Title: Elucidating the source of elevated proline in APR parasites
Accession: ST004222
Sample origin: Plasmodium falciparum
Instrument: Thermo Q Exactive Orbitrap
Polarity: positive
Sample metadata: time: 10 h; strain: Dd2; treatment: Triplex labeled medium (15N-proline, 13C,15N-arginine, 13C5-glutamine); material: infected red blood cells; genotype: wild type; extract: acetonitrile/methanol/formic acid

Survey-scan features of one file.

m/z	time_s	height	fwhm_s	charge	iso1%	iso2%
205.123	113	1.9e5	3	-	-	-
215.128	113	1.9e5	3	-	-	-
297.170	113	1.9e5	2	-	-	-
281.175	113	1.8e5	5	-	-	-
270.243	113	1.8e5	2	-	-	-
243.123	113	1.8e5	3	-	-	-
389.135	113	1.8e5	3	-	-	-
540.448	113	1.8e5	2	-	-	-
299.149	113	1.8e5	5	-	-	-
208.061	113	1.8e5	2	-	-	-
359.160	113	1.7e5	2	-	-	-
159.117	113	1.7e5	4	-	-	-
466.411	113	1.7e5	2	-	-	-
391.342	113	1.7e5	3	-	-	-
201.113	113	1.7e5	4	-	-	-
215.164	113	1.7e5	2	-	-	-
307.191	113	1.7e5	2	-	-	-
142.123	113	1.6e5	7	-	-	-
295.191	113	1.6e5	3	-	-	-
161.096	113	1.6e5	3	-	-	-
219.138	113	1.6e5	3	-	-	-
240.196	113	1.6e5	2	-	-	-
350.306	113	1.5e5	2	-	-	-
298.274	113	1.5e5	3	-	-	-
153.128	113	1.5e5	3	-	-	-
536.239	113	1.5e5	3	-	-	-
249.185	113	1.4e5	2	-	-	-
285.124	113	1.4e5	3	-	-	-
259.154	113	1.3e5	2	-	-	-
153.055	113	1.3e5	5	-	-	-
263.164	113	1.3e5	4	-	-	-
480.177	113	1.3e5	2	-	-	-
407.182	113	1.3e5	3	-	-	-
229.107	113	1.2e5	2	-	-	-
397.382	113	1.1e5	2	-	-	-
353.196	113	1.1e5	3	-	-	-
510.438	113	1.1e5	1	-	-	-
268.228	113	1.1e5	2	-	-	-
200.201	113	1.1e5	2	-	-	-
133.101	114	4.8e5	3	-	-	-
139.076	114	4.0e5	4	-	-	-
195.123	114	3.5e5	23	-	-	-
623.251	114	2.8e5	4	1	47	-
181.159	114	2.4e5	3	-	-	-
107.070	114	2.4e5	15	-	-	-
283.108	114	2.3e5	3	-	-	-
363.311	114	2.1e5	2	-	-	-
283.154	114	2.1e5	3	-	-	-
359.124	114	2.0e5	3	-	-	-
458.348	114	1.9e5	1	-	-	-
526.432	114	1.9e5	3	-	-	-
167.071	114	1.8e5	2	-	-	-
84.044	114	1.6e5	97	-	-	-
240.087	114	1.5e5	4	-	-	-
127.112	114	1.5e5	4	-	-	-
143.107	114	1.5e5	5	-	-	-
83.049	114	1.4e5	3	-	-	-
116.071	114	1.4e5	5	-	-	-
199.133	114	1.4e5	4	-	-	-
97.101	114	1.4e5	3	-	-	-
419.353	114	1.4e5	3	-	-	-
180.102	114	1.3e5	3	-	-	-
293.175	114	1.2e5	3	-	-	-
173.081	114	1.1e5	3	-	-	-
575.504	114	4.9e5	3	1	34	-
179.143	114	4.2e5	3	-	-	-
605.551	114	3.8e5	3	1	51	-
599.505	114	3.4e5	3	1	42	-
216.196	114	3.0e5	3	-	-	-
391.150	114	2.7e5	3	-	-	-
217.108	114	2.7e5	2	-	-	-
195.102	114	2.5e5	5	-	-	-
347.161	114	2.1e5	2	-	-	-
183.138	114	2.0e5	4	-	-	-
625.520	114	2.0e5	3	-	-	-
227.164	114	2.0e5	3	-	-	-
339.290	114	1.8e5	3	-	-	-
237.112	114	1.8e5	3	-	-	-
154.087	114	1.8e5	3	-	-	-
700.573	114	1.6e5	2	-	-	-
627.535	114	1.6e5	3	-	-	-
256.097	114	1.5e5	2	-	-	-
210.186	114	1.4e5	3	-	-	-
121.065	114	1.4e5	5	-	-	-
93.070	114	1.4e5	4	-	-	-
197.081	114	1.3e5	3	-	-	-
385.347	114	5.5e5	3	1	28	-
212.165	114	5.5e5	4	-	-	-
730.168	114	5.4e5	5	-	-	-
313.274	114	5.1e5	3	1	22	-
659.159	114	4.2e5	3	1	53	-
99.081	114	2.6e5	9	-	-	-
726.151	114	2.4e5	3	-	-	-
230.103	114	2.2e5	5	-	-	-
219.175	114	2.0e5	3	-	-	-
341.306	114	1.9e5	3	-	-	-
257.223	114	1.9e5	2	-	-	-
362.143	114	1.8e5	3	-	-	-
137.060	114	1.8e5	5	-	-	-
258.098	114	1.6e5	6	-	-	-
133.086	114	1.3e5	12	-	-	-
216.096	114	1.2e5	1	-	-	-
227.212	114	1.1e5	2	-	-	-
369.352	115	4.5e5	6	1	41	-
142.004	115	2.8e5	5	-	-	-
677.170	115	1.5e5	3	-	-	-
241.107	115	1.3e5	3	-	-	-
142.996	115	1.9e5	6	-	-	-
198.176	115	1.3e5	12	-	-	-
239.149	115	4.8e5	16	-	-	-
203.092	115	2.9e5	9	-	-	-
727.160	115	2.4e5	4	-	-	-
731.172	115	2.0e5	4	-	-	-
217.089	115	2.2e5	5	-	-	-
95.049	115	1.8e5	5	-	-	-
647.196	115	1.7e5	3	2	80	-
691.186	115	1.7e5	3	-	-	-
210.149	115	1.5e5	9	-	-	-
85.065	115	1.4e5	5	-	-	-
344.228	115	1.1e5	9	-	-	-
729.174	116	6.2e5	5	-	-	-
170.027	116	2.4e5	17	-	-	-
692.193	116	2.3e5	3	-	-	-
550.629	116	2.0e5	6	-	-	-
170.118	116	1.5e5	7	-	-	-
230.140	116	2.2e5	8	-	-	-
160.023	116	4.3e5	6	-	-	-
207.160	116	2.1e5	9	-	-	-
212.074	116	4.4e5	7	1	15	-
130.159	116	1.5e5	8	-	-	-
228.069	117	1.8e5	22	-	-	-
80.948	117	2.7e5	10	-	-	-
262.180	117	1.9e5	7	-	-	-
176.962	117	1.5e5	6	-	-	-
283.175	117	3.2e5	11	-	-	-
300.202	117	1.3e5	13	-	-	-
188.093	117	1.1e5	5	-	-	-
123.092	118	3.6e5	79	-	-	-
342.045	118	2.4e5	10	-	-	-
450.048	118	1.5e5	8	-	-	-
214.126	118	1.2e5	2	-	-	-
637.306	118	5.5e5	5	1	42	-
446.054	118	4.6e5	9	-	-	-
444.057	118	4.3e5	9	-	-	-
393.051	118	1.9e5	8	-	-	-
139.050	118	1.2e5	14	-	-	-
336.054	118	3.4e5	11	-	-	-
177.044	118	2.6e5	10	-	-	-
287.044	118	1.3e5	8	-	-	-
340.048	119	5.5e5	11	-	-	-
179.041	119	2.5e5	9	-	-	-
285.047	119	2.1e5	8	-	-	-
442.060	119	1.6e5	9	-	-	-
499.058	119	2.4e5	9	-	-	-
501.055	119	2.3e5	5	-	-	-
497.061	119	2.3e5	8	-	-	-
186.222	119	1.5e5	7	-	-	-
713.068	119	1.2e5	8	-	-	-
503.052	119	1.2e5	6	-	-	-
711.071	119	1.1e5	8	-	-	-
448.051	119	3.0e5	10	-	-	-
391.054	119	1.7e5	7	-	-	-
283.050	119	1.2e5	8	-	-	-
338.051	119	6.8e5	9	-	-	-
101.071	119	1.4e5	8	-	-	-
100.050	120	1.2e5	3	-	-	-
214.174	120	1.5e5	3	-	-	-
77.038	121	3.1e5	3	-	-	-
462.350	121	1.2e5	2	-	-	-
347.954	122	1.3e5	12	-	-	-
100.102	122	1.2e5	1	-	-	-
307.097	123	1.4e5	9	-	-	-
77.038	125	2.1e5	3	-	-	-
77.038	129	1.8e5	2	-	-	-
125.084	130	1.2e5	13	-	-	-
125.084	131	1.2e5	2	-	-	-
99.055	132	3.8e5	1	-	-	-
140.082	132	2.5e5	1	-	-	-
110.020	133	5.4e5	1	-	-	-
182.985	133	4.0e5	1	-	-	-
98.512	133	4.0e5	1	-	-	-
172.957	133	3.7e5	1	-	-	-
158.154	135	3.0e5	5	1	9	-
184.986	135	6.5e5	8	1	6	39
111.020	135	5.8e5	6	-	-	-
112.018	135	2.5e5	4	-	-	-
110.020	135	1.6e5	1	-	-	-
172.957	135	1.2e5	1	-	-	-
182.985	135	1.2e5	1	-	-	-
176.106	135	4.2e5	3	-	-	-
399.251	135	4.0e5	12	-	-	-
141.984	135	2.8e5	7	-	-	-
371.124	135	1.2e5	3	1	21	-
245.139	135	1.1e5	4	-	-	-
113.071	135	3.6e5	1	-	-	-
135.079	135	2.9e5	3	-	-	-
140.996	135	1.8e5	8	-	-	-
149.083	135	1.3e5	2	-	-	-
109.076	135	1.3e5	1	-	-	-
143.959	136	1.3e5	9	-	-	-
